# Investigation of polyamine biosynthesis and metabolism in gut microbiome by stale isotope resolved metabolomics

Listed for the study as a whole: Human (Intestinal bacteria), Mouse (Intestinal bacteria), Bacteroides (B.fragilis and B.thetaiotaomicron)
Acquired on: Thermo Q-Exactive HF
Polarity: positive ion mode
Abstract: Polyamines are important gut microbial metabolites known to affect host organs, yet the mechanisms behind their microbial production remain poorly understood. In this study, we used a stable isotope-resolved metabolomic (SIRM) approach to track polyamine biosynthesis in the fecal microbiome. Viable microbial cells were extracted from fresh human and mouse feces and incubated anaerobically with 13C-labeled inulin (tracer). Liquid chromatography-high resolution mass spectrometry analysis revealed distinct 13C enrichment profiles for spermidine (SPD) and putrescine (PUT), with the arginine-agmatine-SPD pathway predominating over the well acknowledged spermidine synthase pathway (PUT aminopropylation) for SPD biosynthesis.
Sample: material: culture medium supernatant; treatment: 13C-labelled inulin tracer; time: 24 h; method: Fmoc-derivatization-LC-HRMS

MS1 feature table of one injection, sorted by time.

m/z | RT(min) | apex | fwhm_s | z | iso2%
173.0783 | 1.17 | 2.3e6 | 5 | 1 | -
179.0789 | 1.17 | 1.3e6 | 4 | 1 | -
485.3581 | 1.17 | 6.5e5 | 4 | 1 | -
181.1334 | 1.17 | 6.0e5 | 5 | - | -
141.0657 | 1.17 | 5.6e5 | 9 | - | -
135.1167 | 1.17 | 1.6e6 | 25 | - | -
162.9976 | 1.17 | 1.2e6 | 4 | - | -
138.0912 | 1.17 | 6.4e5 | 7 | - | -
192.0241 | 1.17 | 5.2e5 | 4 | - | -
81.0704 | 1.18 | 2.4e6 | 10 | - | -
136.0214 | 1.18 | 2.1e6 | 25 | - | -
243.1826 | 1.18 | 1.8e6 | 5 | 2 | -
108.0422 | 1.18 | 6.9e5 | 4 | - | -
100.0841 | 1.18 | 5.3e5 | 33 | - | -
250.1281 | 1.19 | 1.5e6 | 4 | 1 | -
127.1118 | 1.19 | 8.0e5 | 114 | - | -
217.0097 | 1.19 | 8.0e5 | 4 | - | -
137.0596 | 1.19 | 6.0e5 | 21 | - | -
90.0739 | 1.19 | 5.1e5 | 4 | - | -
114.0915 | 1.19 | 2.2e6 | 9 | - | -
189.1119 | 1.19 | 1.3e6 | 5 | 1 | -
149.0448 | 1.19 | 7.0e5 | 25 | - | -
531.2646 | 1.20 | 1.5e6 | 4 | - | -
302.1958 | 1.20 | 6.3e5 | 4 | 1 | -
171.1014 | 1.20 | 9.0e5 | 5 | 1 | -
153.0909 | 1.20 | 6.0e5 | 7 | - | -
85.0653 | 1.21 | 1.0e6 | 52 | - | -
137.1324 | 1.21 | 9.4e5 | 11 | - | -
115.1119 | 1.21 | 1.2e6 | 21 | - | -
130.1226 | 1.22 | 5.8e5 | 23 | - | -
114.0915 | 1.23 | 2.2e6 | 2 | - | -
127.0503 | 1.23 | 1.5e6 | 5 | 1 | 20
521.2149 | 1.23 | 6.7e5 | 7 | - | -
79.0548 | 1.23 | 1.9e6 | 24 | - | -
83.0861 | 1.23 | 8.0e5 | 27 | - | -
104.0709 | 1.24 | 1.7e6 | 3 | - | -
355.0693 | 1.24 | 6.2e5 | 404 | - | -
115.0503 | 1.25 | 1.4e6 | 5 | - | -
80.0501 | 1.25 | 1.3e6 | 5 | - | -
173.1283 | 1.25 | 9.8e5 | 5 | - | -
147.0763 | 1.25 | 2.9e6 | 5 | - | -
167.0562 | 1.25 | 2.0e6 | 5 | 1 | 4
128.9508 | 1.25 | 1.2e6 | 15 | - | -
132.0654 | 1.26 | 2.0e6 | 5 | 1 | -
181.0970 | 1.27 | 2.9e6 | 6 | 1 | -
114.0915 | 1.27 | 2.4e6 | 4 | - | -
201.1232 | 1.27 | 2.2e6 | 5 | 1 | -
116.0528 | 1.27 | 2.0e6 | 94 | - | -
102.0916 | 1.28 | 7.5e5 | 31 | - | -
189.0465 | 1.28 | 1.3e6 | 5 | 1 | 9
219.0795 | 1.28 | 1.3e6 | 5 | 1 | -
115.1119 | 1.28 | 1.1e6 | 9 | - | -
147.0473 | 1.28 | 8.1e5 | 5 | - | -
201.1595 | 1.29 | 2.7e6 | 5 | 1 | -
187.1439 | 1.29 | 1.5e6 | 5 | 1 | -
251.1023 | 1.29 | 1.0e6 | 7 | - | -
130.0079 | 1.29 | 9.4e5 | 17 | - | -
187.0398 | 1.29 | 5.7e5 | 6 | - | -
149.0540 | 1.29 | 2.4e6 | 5 | 1 | -
80.0500 | 1.29 | 1.3e6 | 2 | - | -
171.0762 | 1.29 | 1.1e6 | 5 | 1 | -
116.0166 | 1.29 | 5.3e5 | 8 | - | -
187.1075 | 1.30 | 1.9e6 | 5 | 1 | -
120.0560 | 1.30 | 9.1e5 | 6 | - | -
97.1015 | 1.30 | 7.0e5 | 58 | - | -
91.0394 | 1.31 | 1.9e6 | 35 | - | -
281.0507 | 1.31 | 1.3e6 | 406 | - | -
167.0646 | 1.31 | 1.0e6 | 6 | 1 | 8
136.0214 | 1.32 | 2.0e6 | 3 | - | -
139.1116 | 1.33 | 1.7e6 | 61 | - | -
130.1226 | 1.33 | 5.5e5 | 5 | - | -
120.0237 | 1.34 | 8.1e5 | 15 | - | -
135.1167 | 1.35 | 1.3e6 | 4 | - | -
128.9508 | 1.35 | 1.1e6 | 2 | - | -
255.0770 | 1.35 | 5.6e5 | 4 | - | -
215.1752 | 1.36 | 1.0e6 | 6 | 1 | -
158.9639 | 1.36 | 7.8e5 | 5 | - | -
130.1226 | 1.36 | 5.1e5 | 4 | - | -
170.0941 | 1.36 | 5.0e5 | 5 | - | -
233.0951 | 1.37 | 1.1e6 | 5 | 1 | -
166.0862 | 1.37 | 6.1e5 | 5 | - | -
221.0919 | 1.37 | 2.6e6 | 6 | - | -
265.1179 | 1.37 | 1.1e6 | 6 | 1 | -
214.0319 | 1.37 | 8.9e5 | 5 | - | -
191.0789 | 1.37 | 8.8e5 | 5 | - | -
87.0809 | 1.37 | 8.6e5 | 56 | 1 | -
95.0859 | 1.37 | 6.7e5 | 24 | - | -
89.0602 | 1.38 | 2.9e6 | 29 | - | -
128.9508 | 1.38 | 1.0e6 | 2 | - | -
101.0964 | 1.39 | 1.6e6 | 33 | - | -
135.1167 | 1.39 | 1.4e6 | 19 | - | -
83.0861 | 1.39 | 8.0e5 | 41 | - | -
149.0448 | 1.39 | 6.7e5 | 2 | - | -
485.3580 | 1.39 | 5.3e5 | 6 | - | -
243.1826 | 1.41 | 3.0e6 | 5 | 2 | -
186.1851 | 1.41 | 8.5e5 | 5 | 1 | -
273.1318 | 1.41 | 2.5e6 | 6 | 1 | -
80.0500 | 1.41 | 1.3e6 | 15 | 1 | -
130.9663 | 1.41 | 7.8e5 | 29 | - | -
143.0394 | 1.41 | 5.4e5 | 22 | - | -
